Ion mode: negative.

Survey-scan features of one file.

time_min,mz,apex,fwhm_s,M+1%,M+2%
0.08,125.868,5.1e0,4,-,-
0.08,118.993,9.1e0,12,-,-
0.10,138.903,4.1e0,4,-,-
0.12,161.897,3.0e0,4,-,-
0.13,129.872,3.0e0,4,-,-
0.14,190.922,1.3e1,5,-,-
0.14,182.888,4.1e0,4,-,-
0.14,180.889,4.1e0,3,-,-
0.15,134.990,1.2e1,8,-,-
0.15,182.907,2.0e0,7,-,-
0.16,100.932,5.1e0,6,-,-
0.16,117.935,4.1e0,8,-,-
0.17,178.980,1.0e1,3,-,-
0.17,261.865,4.1e0,4,-,-
0.20,115.917,4.1e0,4,-,-
0.21,159.881,5.1e0,5,-,-
0.22,146.934,1.1e1,6,-,-
0.22,101.940,6.0e0,4,-,-
0.23,145.927,9.1e0,3,-,-
0.24,183.011,1.5e1,6,-,-
0.25,159.881,5.1e0,5,-,-
0.25,210.957,4.1e0,7,-,-
0.25,138.011,3.0e0,4,-,-
0.25,197.876,3.0e0,6,-,-
0.26,164.888,3.0e0,3,-,-
0.27,190.927,1.0e1,4,-,-
0.28,178.978,9.1e0,6,-,-
0.29,206.968,2.0e1,6,-,-
0.29,116.928,1.5e1,4,-,-
0.29,136.866,6.1e0,4,-,-
0.30,134.864,8.1e0,4,-,-
0.30,159.890,6.1e0,5,-,-
0.33,130.945,2.0e0,9,-,-
0.34,116.924,8.9e0,4,-,-
0.34,150.921,3.0e0,5,-,-
0.35,101.944,3.0e0,7,-,-
0.36,145.924,6.1e0,7,-,-
0.36,381.809,2.0e0,5,-,-
0.37,190.929,1.0e1,5,-,-
0.39,172.855,3.0e0,5,-,-
0.41,105.929,3.0e0,5,-,-
0.41,430.775,2.0e0,4,-,-
0.41,146.937,1.6e1,6,-,-
0.43,158.890,5.1e0,4,-,-
0.45,129.880,4.1e0,12,-,-
0.47,116.930,1.4e1,2,-,-
0.47,125.865,4.1e0,7,-,-
0.48,146.935,1.4e1,4,-,-
0.48,469.754,4.1e0,5,-,-
0.48,145.935,4.1e0,4,-,-
0.49,128.923,4.1e0,9,-,-
0.50,134.866,1.0e1,4,-,-
0.50,132.869,6.1e0,5,-,-
0.50,205.903,3.0e0,5,-,-
0.50,197.881,2.0e0,5,-,-
0.51,134.992,1.0e1,5,-,-
0.52,162.983,1.5e1,5,-,-
0.52,206.919,3.0e0,4,-,-
0.53,146.880,5.1e0,4,-,-
0.55,178.975,1.2e1,4,-,-
0.55,118.991,1.1e1,12,-,-
0.57,134.987,1.3e1,7,-,-
0.57,161.907,5.1e0,2,-,-
0.58,147.889,4.5e0,4,-,-
0.58,134.862,9.1e0,5,-,-
0.59,103.919,1.0e1,7,-,-
0.60,116.928,1.4e1,7,-,-
0.60,181.907,3.0e0,2,-,-
0.61,145.925,6.1e0,4,-,-
0.63,160.899,6.1e0,3,-,-
0.63,115.916,3.0e0,7,-,-
0.65,206.974,2.7e1,5,-,-
0.66,162.980,2.7e1,4,-,-
0.66,118.993,2.0e1,3,-,-
0.66,103.926,7.3e0,7,-,-
0.67,178.979,2.2e1,3,-,-
0.67,146.936,1.5e1,6,-,-
0.71,793.781,3.7e1,3,-,-
0.71,564.816,3.4e1,4,-,-
0.72,442.893,4.6e1,3,-,-
0.72,1107.746,4.6e1,4,-,-
0.72,765.801,4.3e1,3,-,-
0.72,1266.682,3.1e1,3,-,-
0.72,1479.651,2.9e1,3,-,-
0.72,1608.606,2.8e1,3,-,-
0.72,198.956,2.5e1,4,-,-
0.72,787.776,2.1e1,4,-,-
0.72,689.796,1.9e1,4,-,-
0.73,1364.658,4.8e1,3,-,-
0.73,864.796,4.3e1,3,-,-
0.73,1350.691,4.3e1,2,-,-
0.73,1249.696,4.2e1,3,-,-
0.73,922.745,3.9e1,3,-,-
0.73,1347.699,3.7e1,3,-,-
0.73,422.881,3.3e1,3,-,-
0.73,1238.705,2.9e1,2,-,-
0.73,843.843,2.8e1,3,-,-
0.73,1202.747,2.8e1,3,-,-
0.73,1494.619,2.8e1,3,-,-
0.73,924.740,2.1e1,4,-,-
